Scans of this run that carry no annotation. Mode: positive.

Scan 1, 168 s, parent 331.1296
331.130 = 999
316.105 = 45
301.082 = 26
299.155 = 21
298.150 = 24
283.124 = 25
271.142 = 22
258.130 = 16
150.090 = 15
149.055 = 103

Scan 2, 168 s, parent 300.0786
265.083 = 807
257.068 = 884
228.955 = 922
221.139 = 807
196.962 = 884
191.008 = 999
153.093 = 884
137.072 = 922
121.045 = 999
87.039 = 922

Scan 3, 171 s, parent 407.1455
389.021 = 118
384.975 = 98
335.020 = 91
313.100 = 91
233.109 = 124
231.109 = 999
213.095 = 101
193.125 = 94
177.130 = 87
91.050 = 104

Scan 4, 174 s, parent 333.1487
333.144 = 545
331.225 = 75
331.130 = 999
321.990 = 64
316.093 = 90
298.148 = 111
180.043 = 71
152.085 = 69
149.056 = 911
144.088 = 66

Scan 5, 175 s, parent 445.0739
365.119 = 512
332.133 = 92
301.170 = 96
300.169 = 256
269.078 = 94
253.178 = 78
235.174 = 126
183.062 = 177
182.061 = 999
151.096 = 105

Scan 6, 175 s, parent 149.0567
149.055 = 999
132.008 = 53
128.014 = 41
105.030 = 240

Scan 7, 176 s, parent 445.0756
367.123 = 58
366.119 = 67
365.119 = 629
301.171 = 60
300.167 = 208
285.142 = 152
235.168 = 67
184.052 = 60
183.068 = 86
182.061 = 999

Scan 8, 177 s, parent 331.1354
329.097 = 114
316.109 = 84
298.147 = 84
295.036 = 79
258.133 = 72
199.979 = 79
169.120 = 98
150.062 = 100
149.056 = 999
127.104 = 72

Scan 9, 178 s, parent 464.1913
464.198 = 611
421.102 = 93
323.160 = 95
319.250 = 79
289.164 = 249
288.158 = 999
287.126 = 118
203.062 = 130
84.044 = 79
83.002 = 60

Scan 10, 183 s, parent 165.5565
162.007 = 760
155.056 = 652
154.016 = 760
148.068 = 803
138.063 = 912
125.985 = 999
125.053 = 739
121.097 = 586
98.034 = 586
84.954 = 912

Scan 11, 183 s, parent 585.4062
585.410 = 138
566.561 = 98
505.027 = 92
461.813 = 79
377.926 = 82
352.918 = 75
277.224 = 85
276.220 = 252
275.223 = 999
210.973 = 92

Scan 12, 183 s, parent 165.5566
156.035 = 500
154.133 = 629
148.071 = 999
146.045 = 518
126.031 = 555
125.987 = 611
116.027 = 518
115.046 = 684
100.053 = 462
97.981 = 518

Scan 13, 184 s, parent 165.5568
157.044 = 677
156.085 = 548
147.066 = 999
126.062 = 612
123.009 = 644
122.005 = 902
120.973 = 677
111.039 = 515
105.027 = 741

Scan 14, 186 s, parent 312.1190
312.119 = 999
310.200 = 615
234.112 = 49
234.081 = 47
230.060 = 111
206.012 = 57
149.056 = 397
121.100 = 66
107.076 = 44
85.021 = 101

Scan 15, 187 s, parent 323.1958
323.197 = 999
287.220 = 84
285.033 = 93
281.109 = 87
248.082 = 110
241.985 = 84
240.912 = 105
213.128 = 81
171.079 = 93
166.104 = 78

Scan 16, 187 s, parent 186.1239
181.124 = 134
174.976 = 124
164.113 = 120
163.110 = 999
162.993 = 177
145.102 = 358
141.980 = 110
127.088 = 154
107.054 = 110
75.019 = 184

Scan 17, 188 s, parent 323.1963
323.195 = 999
306.997 = 109
292.915 = 75
287.226 = 81
255.092 = 78
250.034 = 91
233.069 = 72
230.020 = 66
227.142 = 125
213.124 = 112

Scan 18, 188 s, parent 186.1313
181.125 = 194
164.111 = 76
163.111 = 999
147.107 = 84
146.105 = 76
145.099 = 471
141.090 = 112
137.054 = 70
127.091 = 241
75.014 = 79

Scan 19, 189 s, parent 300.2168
300.220 = 999
294.884 = 90
289.059 = 87
278.074 = 87
241.140 = 127
218.949 = 124
197.150 = 87
164.916 = 90
158.118 = 81
139.110 = 195

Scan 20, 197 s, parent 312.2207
283.118 = 106
272.005 = 93
254.146 = 122
253.141 = 250
237.985 = 128
210.851 = 109
163.057 = 86
149.057 = 999
144.103 = 160
85.023 = 243

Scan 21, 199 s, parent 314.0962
314.097 = 999
283.117 = 26
271.098 = 23
255.163 = 63
253.141 = 22
153.132 = 22
150.063 = 29
149.058 = 554
105.028 = 31
85.023 = 42

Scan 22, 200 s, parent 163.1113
163.112 = 787
151.066 = 376
149.064 = 681
140.053 = 999
137.985 = 294
137.052 = 799
122.014 = 400
105.027 = 353
89.055 = 364
75.021 = 353

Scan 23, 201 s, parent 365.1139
355.222 = 153
321.120 = 115
299.038 = 147
289.933 = 136
286.152 = 999
240.090 = 131
230.934 = 142
204.949 = 224
200.856 = 126
193.133 = 197

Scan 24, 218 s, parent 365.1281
358.065 = 590
316.897 = 500
285.059 = 658
272.915 = 750
272.084 = 658
264.873 = 500
255.065 = 500
254.855 = 522
243.093 = 999
223.102 = 454

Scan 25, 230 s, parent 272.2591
272.262 = 999
257.286 = 250
255.250 = 268
254.247 = 987
253.158 = 125
251.127 = 125
247.005 = 232
232.937 = 220
176.944 = 280
135.000 = 297

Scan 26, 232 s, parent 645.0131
573.735 = 945
548.940 = 864
543.947 = 783
540.914 = 729
538.051 = 837
477.003 = 675
307.017 = 891
289.002 = 702
236.931 = 675
205.082 = 999

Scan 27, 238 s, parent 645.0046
602.069 = 929
601.082 = 999
581.488 = 743
385.103 = 697
341.168 = 766
340.159 = 813
337.101 = 929
194.914 = 743
138.966 = 790
136.005 = 720

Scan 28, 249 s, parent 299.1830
299.182 = 999
274.957 = 43
261.186 = 36
258.931 = 36
253.177 = 67
247.174 = 55
243.142 = 61
227.951 = 53
210.927 = 55

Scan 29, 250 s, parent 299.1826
299.183 = 999
289.126 = 44
254.960 = 40
253.178 = 76
243.935 = 74
223.900 = 53
214.970 = 57
203.909 = 102
203.053 = 55
131.927 = 57

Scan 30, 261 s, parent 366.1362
366.135 = 999
362.874 = 206
282.839 = 195
279.916 = 250
243.105 = 271
117.993 = 239
99.981 = 217
95.008 = 326

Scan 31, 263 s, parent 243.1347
243.135 = 999
230.986 = 54
230.077 = 31
219.020 = 40
215.151 = 37
181.179 = 30
176.971 = 35
169.942 = 33
159.972 = 103
110.099 = 40

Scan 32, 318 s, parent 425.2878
425.288 = 999
423.186 = 50
365.155 = 61
357.906 = 46
337.791 = 48
329.295 = 52
180.986 = 46
164.978 = 46
164.925 = 56
118.966 = 42

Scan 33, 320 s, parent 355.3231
350.317 = 76
349.311 = 130
332.303 = 190
331.300 = 999
314.293 = 194
313.293 = 159
296.286 = 69
145.096 = 101
76.999 = 78
75.020 = 69

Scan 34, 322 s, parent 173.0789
173.078 = 999
154.929 = 96
149.945 = 53

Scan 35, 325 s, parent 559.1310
559.130 = 999
557.314 = 21
516.136 = 22
375.089 = 22
373.102 = 59
371.101 = 26
356.072 = 21
227.032 = 20
225.070 = 37
225.046 = 27

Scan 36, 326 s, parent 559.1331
559.134 = 999
543.136 = 27
373.102 = 32
371.108 = 25
357.083 = 27
300.056 = 30
225.032 = 22
223.065 = 53
223.037 = 21
220.860 = 21

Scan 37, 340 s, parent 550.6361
548.403 = 624
548.055 = 999
520.832 = 458
490.979 = 395
470.905 = 395
392.023 = 541
385.251 = 687
384.739 = 624
351.245 = 500
173.076 = 624

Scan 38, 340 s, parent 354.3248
354.320 = 396
332.305 = 235
331.302 = 999
313.290 = 436
295.283 = 167
147.082 = 220
117.068 = 164
97.090 = 108
85.041 = 105
77.002 = 121

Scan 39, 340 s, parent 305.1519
303.182 = 767
303.140 = 999
298.912 = 697
290.037 = 651
261.142 = 558
233.864 = 511
227.173 = 511
218.898 = 465
193.014 = 558
167.995 = 975

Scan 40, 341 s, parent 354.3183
354.319 = 521
332.308 = 323
331.304 = 999
329.256 = 78
314.295 = 147
313.292 = 321
184.092 = 65
147.077 = 61
129.068 = 100
117.070 = 135

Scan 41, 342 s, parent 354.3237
333.293 = 82
332.313 = 189
331.300 = 999
331.263 = 106
314.322 = 78
314.297 = 90
313.293 = 370
241.204 = 78
99.057 = 97
75.012 = 71

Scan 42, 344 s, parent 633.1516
633.150 = 999
375.101 = 61
373.108 = 76
372.102 = 89
371.096 = 44
357.069 = 133
356.075 = 82
285.014 = 45
225.045 = 43
223.061 = 77

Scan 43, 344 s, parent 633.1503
633.150 = 999
373.099 = 100
371.101 = 98
358.066 = 52
357.068 = 67
356.080 = 69
301.059 = 60
299.061 = 62
225.061 = 51
224.061 = 44

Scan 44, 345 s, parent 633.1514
633.149 = 999
448.122 = 38
430.099 = 42
373.098 = 119
357.065 = 155
356.071 = 54
301.066 = 74
300.059 = 67
224.062 = 41
223.059 = 77

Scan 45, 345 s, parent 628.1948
625.035 = 509
445.121 = 425
373.098 = 240
372.106 = 548
371.101 = 999
356.067 = 496
355.070 = 584
285.012 = 448
224.064 = 282
223.066 = 328

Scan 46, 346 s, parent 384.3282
384.331 = 999
338.340 = 78
298.167 = 83
226.916 = 78
199.075 = 107
181.053 = 78
177.158 = 86
167.105 = 95
137.051 = 98
125.127 = 78

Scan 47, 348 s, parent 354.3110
349.310 = 72
332.306 = 335
331.301 = 999
313.293 = 370
295.280 = 90
233.080 = 65
147.079 = 125
118.074 = 65
77.000 = 162
75.020 = 107

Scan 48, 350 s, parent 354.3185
354.318 = 480
352.140 = 108
351.825 = 113
332.303 = 373
331.300 = 999
314.289 = 144
313.294 = 279
225.156 = 94
125.133 = 86
103.055 = 102

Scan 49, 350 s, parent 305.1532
305.157 = 999
282.899 = 144
281.898 = 48
280.901 = 79
264.875 = 55
252.905 = 57
237.896 = 50
215.109 = 46
200.855 = 46
151.938 = 50

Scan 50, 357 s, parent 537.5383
537.540 = 851
507.822 = 84
489.804 = 291
471.797 = 84
453.777 = 63
300.310 = 264
299.306 = 666
283.278 = 195
282.279 = 999
281.299 = 360

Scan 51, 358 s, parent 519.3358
481.295 = 123
461.315 = 133
460.310 = 214
459.304 = 999
404.244 = 188
403.237 = 613
348.190 = 188
347.177 = 777
291.111 = 300
235.043 = 185

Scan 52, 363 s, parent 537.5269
489.807 = 39
363.787 = 24
310.307 = 37
300.309 = 79
299.304 = 437
283.281 = 255
282.279 = 999
281.295 = 313
254.244 = 22

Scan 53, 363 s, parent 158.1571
148.959 = 245
135.956 = 415
129.067 = 202
118.960 = 245
117.954 = 213
116.962 = 287
115.960 = 999
102.087 = 234

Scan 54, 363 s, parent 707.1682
707.168 = 999
447.116 = 95
374.102 = 63
373.106 = 80
372.100 = 90
371.105 = 91
357.068 = 104
355.073 = 76
337.097 = 50
184.070 = 78

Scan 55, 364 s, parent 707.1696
707.167 = 999
447.118 = 66
446.120 = 41
430.095 = 41
374.096 = 63
373.105 = 114
372.104 = 71
357.074 = 39
356.069 = 56
223.064 = 52

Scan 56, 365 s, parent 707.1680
707.169 = 999
447.118 = 68
446.129 = 48
373.102 = 83
372.100 = 78
371.102 = 57
365.132 = 116
355.071 = 55
300.063 = 57
184.069 = 79

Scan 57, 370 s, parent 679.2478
612.438 = 81
556.150 = 115
495.109 = 88
469.276 = 146
445.011 = 81
366.134 = 139
365.135 = 999
337.106 = 539
262.829 = 88
232.972 = 81

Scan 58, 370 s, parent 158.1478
158.151 = 999
148.964 = 49
147.951 = 49
133.969 = 152
115.961 = 303
102.080 = 47
92.940 = 34

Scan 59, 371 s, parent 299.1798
299.182 = 999
297.297 = 71
277.866 = 62
269.036 = 59
254.179 = 68
239.149 = 76
177.116 = 110
129.931 = 73
117.976 = 65
89.056 = 59

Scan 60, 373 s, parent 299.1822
299.183 = 999
292.952 = 45
265.136 = 48
261.939 = 41
260.095 = 41
253.090 = 41
240.229 = 50
233.916 = 36
206.969 = 70
202.141 = 61

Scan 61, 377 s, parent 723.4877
686.435 = 166
685.432 = 275
664.458 = 494
663.452 = 999
608.412 = 160
607.401 = 227
551.321 = 233
496.273 = 146
476.982 = 101
327.069 = 126

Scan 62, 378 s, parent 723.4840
686.449 = 127
685.435 = 451
664.461 = 540
663.452 = 999
608.393 = 222
607.394 = 303
552.335 = 101
551.335 = 168
496.269 = 101
495.274 = 230

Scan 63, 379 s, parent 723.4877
685.434 = 367
665.462 = 177
664.459 = 371
663.453 = 999
608.395 = 189
607.392 = 354
552.329 = 93
551.327 = 230
496.264 = 74
495.266 = 208

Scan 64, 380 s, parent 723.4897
685.438 = 249
665.464 = 139
664.459 = 428
663.454 = 999
608.392 = 131
607.391 = 352
552.332 = 80
551.328 = 262
495.264 = 166
439.205 = 87

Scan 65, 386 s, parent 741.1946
504.109 = 393
503.108 = 603
429.089 = 519
415.037 = 273
359.030 = 342
355.066 = 272
300.063 = 311
299.062 = 999
281.052 = 291
239.095 = 265

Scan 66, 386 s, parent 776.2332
446.121 = 320
445.118 = 298
429.090 = 298
372.100 = 556
371.103 = 999
357.065 = 286
355.070 = 696
299.058 = 305
297.080 = 274
223.062 = 263

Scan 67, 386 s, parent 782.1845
782.189 = 999
446.122 = 150
430.088 = 153
372.095 = 199
357.073 = 135
355.066 = 449
337.102 = 127
301.073 = 144
299.066 = 173
225.055 = 161

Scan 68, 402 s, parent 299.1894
297.211 = 533
296.677 = 422
279.236 = 489
256.915 = 511
250.989 = 533
240.231 = 511
239.145 = 999
198.079 = 622
109.100 = 688
89.055 = 466

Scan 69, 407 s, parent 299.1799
261.058 = 922
254.169 = 845
249.910 = 999
246.870 = 922
243.891 = 845
239.141 = 884
235.906 = 845
187.102 = 922
165.090 = 922
109.063 = 999

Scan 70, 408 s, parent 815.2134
429.089 = 202
415.038 = 226
359.027 = 156
357.070 = 241
356.068 = 247
355.070 = 999
299.061 = 477
281.054 = 159
239.096 = 263
225.038 = 269

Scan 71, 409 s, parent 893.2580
446.119 = 310
445.123 = 538
429.090 = 455
372.101 = 445
371.100 = 993
357.068 = 265
356.068 = 411
355.070 = 999
299.058 = 346
239.094 = 271

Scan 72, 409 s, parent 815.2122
503.110 = 210
415.032 = 210
357.070 = 243
356.069 = 424
355.071 = 999
299.060 = 268
281.050 = 231
239.095 = 410
221.087 = 175
149.042 = 185

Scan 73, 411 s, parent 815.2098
577.116 = 189
503.115 = 182
429.093 = 283
415.039 = 173
357.072 = 198
356.072 = 366
355.071 = 999
300.060 = 276
299.057 = 449
281.050 = 198

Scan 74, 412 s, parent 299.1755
283.177 = 999
278.926 = 361
242.893 = 510
239.119 = 446
233.895 = 574
198.997 = 446
188.088 = 489
184.098 = 361
137.128 = 595
99.067 = 404

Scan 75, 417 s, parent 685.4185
647.368 = 73
626.385 = 343
625.380 = 999
569.319 = 310
513.257 = 130
498.351 = 62
358.923 = 62
338.115 = 73
337.099 = 108
299.178 = 62

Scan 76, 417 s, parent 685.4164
626.382 = 468
625.385 = 999
569.325 = 396
525.399 = 100
513.260 = 344
513.218 = 89
401.135 = 98
327.701 = 89
325.098 = 123
214.150 = 92

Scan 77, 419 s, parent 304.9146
300.914 = 274
298.909 = 240
282.891 = 493
281.905 = 232
280.901 = 999
262.891 = 443
252.907 = 439
236.891 = 207
234.891 = 207
216.879 = 329

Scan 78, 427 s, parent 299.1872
289.071 = 690
283.178 = 547
260.111 = 523
253.138 = 523
253.039 = 999
239.144 = 856
235.885 = 405
233.989 = 500
215.991 = 523
177.110 = 904

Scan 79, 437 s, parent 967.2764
446.122 = 317
445.118 = 435
430.090 = 322
429.086 = 999
372.104 = 386
371.100 = 942
359.028 = 265
356.071 = 242
355.070 = 579
299.060 = 288

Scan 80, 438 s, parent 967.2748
446.127 = 185
445.120 = 296
430.093 = 214
429.086 = 650
373.096 = 204
372.101 = 283
371.102 = 502
359.031 = 228
355.072 = 999
299.059 = 208

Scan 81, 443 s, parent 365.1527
362.153 = 766
358.116 = 732
347.341 = 999
240.066 = 832
233.955 = 799
219.075 = 866
172.981 = 766
135.041 = 732
118.949 = 766
97.098 = 732

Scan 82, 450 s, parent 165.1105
165.111 = 999
149.088 = 81
148.083 = 303
135.971 = 35
125.107 = 38
124.086 = 108
123.088 = 59
123.059 = 34
107.059 = 35
96.078 = 29

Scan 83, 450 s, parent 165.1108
165.109 = 999
148.083 = 399
142.963 = 79
124.082 = 90
123.085 = 55
113.952 = 65
107.055 = 79
98.074 = 71
84.071 = 63
83.054 = 131

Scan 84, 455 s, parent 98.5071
97.000 = 124
96.004 = 751
90.938 = 54
89.953 = 85
88.000 = 82
86.998 = 999
84.996 = 100
77.990 = 182

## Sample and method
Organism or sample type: Homo sapiens
MS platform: maXis
Study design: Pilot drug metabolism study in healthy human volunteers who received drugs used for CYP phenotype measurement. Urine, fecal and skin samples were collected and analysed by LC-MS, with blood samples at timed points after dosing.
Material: urine
Clinical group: healthy
Study: DrugMetabolism
